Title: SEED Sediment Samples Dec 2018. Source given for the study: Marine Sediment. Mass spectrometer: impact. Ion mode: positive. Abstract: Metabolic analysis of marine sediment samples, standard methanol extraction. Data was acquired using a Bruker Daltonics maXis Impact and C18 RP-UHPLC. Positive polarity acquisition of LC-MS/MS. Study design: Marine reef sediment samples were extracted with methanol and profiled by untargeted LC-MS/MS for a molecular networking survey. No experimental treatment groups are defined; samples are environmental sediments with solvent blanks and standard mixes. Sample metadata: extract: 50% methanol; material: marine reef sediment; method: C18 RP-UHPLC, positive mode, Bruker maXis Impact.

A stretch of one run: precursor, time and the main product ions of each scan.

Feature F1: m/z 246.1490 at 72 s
(96.0812 : 11)
(114.0920 : 4)
(133.0645 : 9)
(136.0728 : 100)
(137.0767 : 2)
(142.0700 : 25)
(151.0751 : 68)
(152.0377 : 16)
(152.0776 : 2)
(153.0721 : 2)
(154.0836 : 3)
(160.0803 : 43)
(170.0494 : 40)
(188.0595 : 21)
(189.0599 : 2)
(199.1125 : 4)
(206.0699 : 9)

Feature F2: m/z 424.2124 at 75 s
(84.9598 : 3)
(152.0389 : 3)
(170.0485 : 8)
(188.0594 : 3)
(198.0439 : 91)
(199.0470 : 10)
(216.0545 : 100)
(217.0575 : 9)
(234.0653 : 32)
(235.0671 : 4)
(265.1234 : 4)
(283.1331 : 8)
(301.1422 : 6)
(311.1275 : 29)
(312.1321 : 4)
(329.1388 : 9)
(330.1458 : 2)

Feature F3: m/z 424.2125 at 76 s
(84.9595 : 9)
(152.0373 : 3)
(170.0491 : 6)
(188.0603 : 4)
(198.0438 : 92)
(199.0459 : 7)
(206.0682 : 3)
(216.0543 : 100)
(217.0582 : 10)
(218.0576 : 2)
(234.0653 : 37)
(235.0679 : 4)
(265.1230 : 6)
(283.1339 : 8)
(301.1441 : 7)
(311.1275 : 33)
(312.1313 : 6)
(329.1379 : 9)

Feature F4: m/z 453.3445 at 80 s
(114.0931 : 6)
(209.1628 : 25)
(210.1669 : 4)
(227.1445 : 3)
(227.1762 : 100)
(228.1790 : 23)
(249.1605 : 3)

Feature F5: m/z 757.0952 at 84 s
(136.0726 : 16)
(140.0684 : 4)
(644.0083 : 100)
(645.0165 : 13)
(646.0278 : 3)

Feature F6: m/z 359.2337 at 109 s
(202.1051 : 6)
(209.1646 : 7)
(211.1112 : 10)
(237.1454 : 17)
(246.1492 : 100)
(248.1465 : 4)
(249.1566 : 79)
(250.1614 : 12)
(265.1213 : 30)
(283.1339 : 17)
(284.1367 : 5)
(301.0962 : 4)
(301.1430 : 23)
(311.1256 : 16)
(329.1423 : 7)

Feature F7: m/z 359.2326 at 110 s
(181.0657 : 3)
(202.1083 : 5)
(209.1656 : 6)
(211.1102 : 4)
(237.1426 : 16)
(246.1483 : 100)
(247.1538 : 5)
(249.1562 : 58)
(250.1630 : 3)
(255.1532 : 3)
(265.1234 : 26)
(283.1323 : 20)
(301.1483 : 13)
(311.1295 : 9)
(329.1388 : 10)

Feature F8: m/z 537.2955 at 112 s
(249.1578 : 12)
(265.1230 : 22)
(283.1347 : 14)
(284.1336 : 3)
(301.1456 : 24)
(302.1443 : 6)
(311.1275 : 100)
(312.1324 : 12)
(313.1287 : 2)
(315.1136 : 2)
(329.1376 : 71)
(330.1411 : 12)
(491.2912 : 18)
(492.2957 : 5)

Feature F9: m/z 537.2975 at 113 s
(249.1592 : 8)
(250.1582 : 4)
(265.1233 : 16)
(283.1343 : 28)
(301.1418 : 21)
(302.1490 : 7)
(311.1285 : 100)
(312.1320 : 14)
(329.1385 : 50)
(330.1403 : 10)
(491.2904 : 24)

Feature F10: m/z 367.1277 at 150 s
(100.9907 : 7)
(145.0166 : 17)
(146.0222 : 5)
(163.0272 : 16)
(181.0350 : 8)
(189.0437 : 39)
(207.0540 : 29)
(215.0613 : 6)
(233.0704 : 88)
(234.0738 : 6)
(251.0783 : 40)
(252.0855 : 6)
(259.0837 : 10)
(277.0981 : 81)
(278.0981 : 5)
(321.1223 : 100)

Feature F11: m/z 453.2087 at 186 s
(118.0862 : 7)
(393.2051 : 21)
(397.2263 : 4)
(451.2146 : 100)
(453.2118 : 91)

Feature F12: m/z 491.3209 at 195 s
(103.0381 : 4)
(265.0755 : 3)
(437.2440 : 11)
(438.2406 : 3)
(489.3044 : 29)
(491.3217 : 100)

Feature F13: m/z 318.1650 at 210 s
(161.5698 : 89)
(207.0554 : 89)
(315.6551 : 100)

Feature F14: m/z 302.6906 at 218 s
(96.0806 : 17)
(166.1600 : 10)
(181.1052 : 8)
(219.1309 : 10)
(228.1393 : 38)
(237.1446 : 46)
(238.1461 : 8)
(246.1504 : 16)
(253.1619 : 12)
(262.1685 : 16)
(265.1228 : 12)
(267.1660 : 7)
(271.1762 : 9)
(283.1305 : 9)
(285.1802 : 12)
(293.6859 : 91)
(294.1861 : 26)
(302.6902 : 100)

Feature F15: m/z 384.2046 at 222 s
(89.0601 : 11)
(133.0833 : 6)
(177.1150 : 8)
(189.0418 : 7)
(381.1937 : 4)
(384.2034 : 100)

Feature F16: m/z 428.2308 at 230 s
(89.0593 : 9)
(133.0838 : 5)
(201.1090 : 5)
(425.2287 : 6)
(428.2296 : 100)

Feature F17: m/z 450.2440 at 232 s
(89.0625 : 6)
(133.0876 : 6)
(144.0752 : 2)
(177.1147 : 3)
(447.2343 : 8)
(448.2466 : 2)
(450.2423 : 100)

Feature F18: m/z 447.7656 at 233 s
(80.9492 : 56)
(133.0846 : 100)
(144.0766 : 82)
(166.0897 : 63)

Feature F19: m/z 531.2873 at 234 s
(169.0855 : 3)
(177.1119 : 2)
(187.0936 : 6)
(449.2344 : 3)
(506.7641 : 2)
(528.2774 : 5)
(528.7751 : 4)
(529.2758 : 3)
(531.2884 : 100)

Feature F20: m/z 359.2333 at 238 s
(237.1434 : 14)
(246.1467 : 13)
(290.1183 : 5)
(292.2411 : 5)
(308.1992 : 5)
(309.1902 : 5)
(309.7027 : 6)
(323.2159 : 12)
(327.7183 : 6)
(332.2184 : 18)
(332.7286 : 9)
(341.2253 : 27)
(341.7227 : 13)
(350.2294 : 56)
(350.7294 : 20)
(351.2302 : 7)
(359.2333 : 100)

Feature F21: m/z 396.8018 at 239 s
(96.0820 : 7)
(113.1098 : 5)
(114.0909 : 100)
(182.1575 : 6)
(187.1322 : 9)
(208.1849 : 6)
(209.1654 : 34)
(226.1919 : 11)
(227.1747 : 9)
(228.1610 : 23)
(259.0402 : 6)
(265.0835 : 9)
(322.2492 : 20)
(323.2514 : 9)
(339.2751 : 7)
(340.2628 : 15)
(341.2565 : 7)

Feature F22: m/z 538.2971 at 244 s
(89.0611 : 6)
(308.9669 : 5)
(538.2969 : 100)

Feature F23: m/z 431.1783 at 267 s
(124.9373 : 16)
(142.9468 : 1)
(185.1147 : 5)
(287.0631 : 14)
(288.0671 : 1)
(431.1783 : 100)

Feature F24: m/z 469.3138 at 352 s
(127.0348 : 2)
(171.0619 : 6)
(173.0742 : 3)
(259.1151 : 57)
(260.1175 : 6)
(261.1304 : 5)
(321.2390 : 1)
(365.2670 : 1)
(469.3134 : 100)

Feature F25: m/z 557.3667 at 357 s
(215.0871 : 7)
(217.1044 : 4)
(259.1153 : 13)
(260.1211 : 2)
(261.1288 : 3)
(303.1414 : 10)
(305.1537 : 2)
(347.1690 : 10)
(348.1677 : 2)
(365.2633 : 3)
(555.3525 : 10)
(557.3644 : 100)

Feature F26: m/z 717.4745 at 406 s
(715.4532 : 1)
(717.4758 : 100)

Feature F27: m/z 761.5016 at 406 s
(140.0667 : 4)
(158.9637 : 3)
(226.9487 : 4)
(643.9880 : 2)
(761.5006 : 100)

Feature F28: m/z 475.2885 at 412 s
(133.0851 : 2)
(227.2003 : 20)
(228.2041 : 3)
(377.2062 : 1)
(473.3431 : 2)
(475.2878 : 100)

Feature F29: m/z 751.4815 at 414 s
(751.4822 : 100)

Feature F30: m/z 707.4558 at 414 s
(707.4559 : 100)

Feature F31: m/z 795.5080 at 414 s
(663.4266 : 1)
(795.5079 : 100)

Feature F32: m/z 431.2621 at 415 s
(158.9634 : 25)
(227.2007 : 40)
(309.2764 : 23)
(429.3196 : 33)
(431.2613 : 100)

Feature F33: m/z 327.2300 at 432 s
(77.0075 : 9)
(186.2211 : 76)
(327.2286 : 100)

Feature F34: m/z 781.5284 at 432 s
(781.5274 : 100)

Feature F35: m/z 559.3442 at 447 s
(90.9760 : 4)
(559.3470 : 100)

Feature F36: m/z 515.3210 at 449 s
(128.9556 : 5)
(515.3192 : 100)

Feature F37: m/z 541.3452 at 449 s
(90.9765 : 6)
(200.9517 : 12)
(541.3457 : 100)

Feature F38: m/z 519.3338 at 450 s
(519.3328 : 100)
(519.7596 : 2)

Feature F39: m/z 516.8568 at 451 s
(516.3219 : 100)

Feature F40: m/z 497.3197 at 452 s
(90.9783 : 2)
(128.9542 : 3)
(158.9624 : 6)
(226.9536 : 4)
(497.3208 : 100)

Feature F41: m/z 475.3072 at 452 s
(168.4028 : 3)
(289.1717 : 3)
(475.3059 : 100)

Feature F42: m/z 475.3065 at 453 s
(158.9612 : 5)
(204.9298 : 6)
(473.3413 : 8)
(475.3084 : 100)

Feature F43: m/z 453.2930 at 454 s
(103.0743 : 2)
(453.2930 : 100)

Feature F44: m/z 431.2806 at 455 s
(80.9508 : 3)
(90.9760 : 10)
(158.9632 : 8)
(226.9488 : 4)
(311.3008 : 3)
(429.3187 : 3)
(431.2787 : 100)

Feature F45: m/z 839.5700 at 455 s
(226.9504 : 1)
(839.5695 : 100)

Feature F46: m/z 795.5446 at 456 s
(795.5443 : 100)

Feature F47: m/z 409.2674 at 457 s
(409.2708 : 100)

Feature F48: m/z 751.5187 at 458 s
(751.5184 : 100)

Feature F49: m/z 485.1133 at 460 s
(128.9533 : 5)
(482.2703 : 3)
(485.1126 : 100)

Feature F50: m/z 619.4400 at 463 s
(331.9556 : 1)
(393.9676 : 1)
(413.9787 : 1)
(415.9729 : 1)
(455.9896 : 1)
(457.9806 : 1)
(475.9953 : 1)
(477.9884 : 2)
(540.0061 : 6)
(558.0190 : 2)
(619.4392 : 100)

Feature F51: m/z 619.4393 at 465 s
(269.9351 : 1)
(289.9420 : 1)
(290.9277 : 1)
(331.9558 : 1)
(351.9634 : 1)
(373.9637 : 1)
(393.9694 : 2)
(413.9774 : 1)
(415.9705 : 1)
(455.9893 : 2)
(457.9882 : 1)
(475.9930 : 3)
(477.9879 : 4)
(540.0067 : 10)
(541.0076 : 1)
(558.0146 : 3)
(619.4387 : 100)

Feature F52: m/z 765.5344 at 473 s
(90.9751 : 10)
(158.9649 : 6)
(200.9497 : 11)
(226.9516 : 27)
(300.9043 : 6)
(765.5324 : 100)

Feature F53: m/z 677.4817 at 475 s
(158.9609 : 2)
(200.9517 : 7)
(218.9191 : 1)
(226.9503 : 2)
(404.9212 : 1)
(677.4813 : 100)

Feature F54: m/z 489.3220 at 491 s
(80.9469 : 5)
(90.9768 : 8)
(158.9666 : 14)
(226.9532 : 11)
(487.3650 : 7)
(489.3229 : 100)

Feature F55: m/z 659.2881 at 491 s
(190.9232 : 5)
(200.9528 : 8)
(226.9502 : 6)
(659.2858 : 100)

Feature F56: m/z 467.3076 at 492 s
(467.3076 : 100)

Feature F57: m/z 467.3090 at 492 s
(128.9562 : 6)
(467.3079 : 100)

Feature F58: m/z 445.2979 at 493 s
(90.9765 : 8)
(443.2875 : 6)
(445.2966 : 100)

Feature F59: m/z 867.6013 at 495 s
(158.9619 : 3)
(200.9519 : 4)
(216.9200 : 3)
(226.9508 : 7)
(326.9009 : 4)
(336.9244 : 4)
(867.6004 : 100)

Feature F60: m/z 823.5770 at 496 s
(158.9618 : 1)
(216.9248 : 1)
(226.9520 : 2)
(823.5754 : 100)
